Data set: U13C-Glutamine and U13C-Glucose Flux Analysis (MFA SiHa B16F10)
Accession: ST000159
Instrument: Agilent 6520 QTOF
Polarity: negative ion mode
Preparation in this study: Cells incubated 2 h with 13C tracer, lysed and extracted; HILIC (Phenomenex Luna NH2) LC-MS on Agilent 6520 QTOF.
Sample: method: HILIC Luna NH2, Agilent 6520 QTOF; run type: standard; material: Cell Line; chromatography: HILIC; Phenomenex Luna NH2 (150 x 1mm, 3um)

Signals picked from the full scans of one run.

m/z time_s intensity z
660.201 1723 1.7e3 -
432.261 1723 1.2e3 -
291.100 1723 1.1e3 -
259.918 1723 9.2e2 -
489.297 1723 8.6e2 -
268.153 1724 1.2e3 -
199.169 1724 1.1e3 -
318.888 1724 1.1e3 -
372.863 1724 9.8e2 -
639.205 1724 9.7e2 -
418.247 1724 8.4e2 -
330.983 1724 8.2e2 -
247.047 1725 1.7e3 -
662.222 1725 1.0e3 -
463.145 1725 7.3e2 -
318.148 1726 1.3e3 -
416.265 1726 1.2e3 -
445.223 1726 1.1e3 -
469.207 1726 9.5e2 -
444.966 1726 7.3e2 -
430.970 1727 7.4e2 -
253.020 1728 1.8e3 -
287.912 1728 1.2e3 -
312.985 1728 9.1e2 -
209.933 1728 7.7e2 -
407.266 1729 1.4e3 -
458.829 1729 1.3e3 -
330.989 1729 1.1e3 -
235.112 1729 8.3e2 -
475.298 1729 8.3e2 -
536.807 1730 1.5e3 -
195.038 1730 1.2e3 -
199.172 1730 9.2e2 -
763.174 1730 7.3e2 -
261.128 1731 9.7e2 -
265.003 1731 9.6e2 -
673.249 1731 8.1e2 -
404.233 1732 7.7e2 -
325.030 1733 8.7e2 -
413.875 1733 8.0e2 -
639.203 1733 7.9e2 -
380.901 1733 7.7e2 -
719.209 1734 1.1e3 -
289.056 1735 1.5e3 -
457.831 1735 1.5e3 -
968.002 1735 8.6e2 -
199.170 1736 1.1e3 -
494.959 1736 7.8e2 -
433.290 1737 1.2e3 -
794.316 1737 8.8e2 -
519.101 1737 8.6e2 -
445.231 1737 7.4e2 -
265.005 1738 9.4e2 -
466.122 1740 9.6e2 -
661.199 1741 1.3e3 -
209.065 1741 8.2e2 -
195.035 1742 1.4e3 -
372.865 1742 8.8e2 -
212.079 1743 7.8e2 -
233.044 1744 1.2e3 -
407.265 1744 1.1e3 -
413.854 1744 9.3e2 -
443.128 1744 9.3e2 -
141.016 1744 9.2e2 -
291.102 1745 9.8e2 -
265.293 1746 9.3e2 -
407.159 1746 8.8e2 -
612.786 1746 8.2e2 -
330.985 1746 7.9e2 -
176.927 1746 7.9e2 -
465.148 1747 1.5e3 -
209.069 1747 7.9e2 -
326.028 1747 7.7e2 -
175.165 1747 7.3e2 -
361.189 1748 1.1e3 -
595.778 1748 7.9e2 -
415.873 1749 1.2e3 -
434.972 1749 1.2e3 -
578.816 1749 9.6e2 -
304.166 1749 9.1e2 -
152.930 1750 8.8e2 -
494.959 1750 8.3e2 -
407.163 1751 8.3e2 -
263.098 1752 9.0e2 -
257.926 1752 7.7e2 -
416.872 1752 7.6e2 -
196.906 1753 1.1e3 -
334.143 1753 1.1e3 -
261.129 1753 1.0e3 -
228.205 1753 8.9e2 -
194.924 1754 1.7e3 -
477.839 1754 9.5e2 -
261.125 1754 9.3e2 -
719.220 1755 8.5e2 -
356.994 1756 1.4e3 -
461.290 1756 9.2e2 -
435.082 1756 8.9e2 -
457.830 1757 1.4e3 -
291.099 1757 1.1e3 -
440.871 1757 1.0e3 1
318.889 1758 1.0e3 -
277.117 1758 7.8e2 -
673.251 1759 1.0e3 -
353.860 1759 7.9e2 -
173.076 1760 8.6e2 -
196.903 1760 7.9e2 -
358.878 1760 7.8e2 -
438.965 1760 7.3e2 -
407.257 1761 8.2e2 -
461.281 1762 7.7e2 -
393.288 1763 1.1e3 -
600.238 1763 9.6e2 -
443.130 1763 8.5e2 -
353.856 1763 7.9e2 -
494.953 1766 8.9e2 -
265.006 1766 8.2e2 -
366.886 1766 7.9e2 -
330.985 1767 9.5e2 -
263.100 1767 8.8e2 -
432.263 1768 9.8e2 -
261.126 1768 9.0e2 -
1030.020 1768 7.5e2 -
416.261 1768 7.3e2 -
446.248 1768 7.3e2 -
194.904 1769 1.8e3 -
253.021 1769 1.4e3 -
518.848 1769 1.0e3 -
461.283 1770 8.1e2 -
195.035 1771 1.4e3 -
176.928 1771 1.0e3 -
399.861 1771 7.6e2 -
430.971 1771 7.3e2 -
361.186 1772 1.0e3 -
277.125 1773 1.1e3 -
447.274 1773 9.2e2 -
407.267 1775 8.9e2 -
138.937 1776 7.5e2 -
442.137 1776 7.3e2 -
457.831 1777 1.5e3 -
455.835 1777 9.8e2 -
413.873 1777 8.4e2 -
440.876 1778 8.6e2 -
416.267 1779 9.8e2 -
209.067 1779 8.3e2 -
212.077 1779 8.1e2 -
500.834 1779 7.6e2 -
228.203 1779 7.4e2 -
367.244 1780 1.1e3 -
399.863 1780 7.6e2 -
334.145 1781 1.3e3 -
443.131 1781 9.0e2 -
829.281 1781 7.8e2 1
447.268 1782 1.0e3 -
194.926 1783 1.6e3 -
264.007 1783 1.4e3 -
236.174 1783 8.7e2 -
465.146 1784 1.6e3 -
461.293 1784 8.8e2 -
432.260 1784 8.5e2 -
312.904 1785 8.7e2 -
727.986 1785 8.3e2 -
196.904 1785 8.2e2 -
356.994 1786 1.6e3 -
536.807 1786 1.4e3 1
291.098 1786 8.1e2 -
968.000 1787 8.0e2 -
333.270 1789 7.5e2 -
263.100 1790 8.3e2 -
194.935 1791 1.7e3 -
277.121 1792 9.0e2 -
196.906 1793 1.1e3 -
265.004 1795 9.8e2 -
1030.012 1795 9.3e2 -
433.291 1796 8.0e2 -
494.954 1797 8.2e2 -
312.987 1797 7.8e2 -
291.099 1799 1.0e3 -
257.924 1800 8.5e2 -
612.788 1800 7.4e2 -
326.030 1803 1.8e3 -
143.105 1803 1.2e3 -
335.039 1803 7.9e2 -
600.235 1804 7.4e2 -
358.878 1805 7.4e2 -
193.055 1806 1.7e3 -
120.038 1806 1.6e3 -
407.156 1806 8.8e2 -
121.030 1806 7.5e2 -
829.286 1807 1.4e3 -
294.888 1807 1.3e3 -
318.887 1807 8.8e2 -
461.285 1808 7.8e2 -
274.880 1809 1.6e3 -
171.138 1809 1.5e3 -
325.026 1809 1.3e3 -
195.034 1809 1.2e3 -
263.107 1809 7.3e2 -
194.929 1810 1.6e3 -
209.067 1810 1.0e3 -
831.284 1810 8.8e2 1
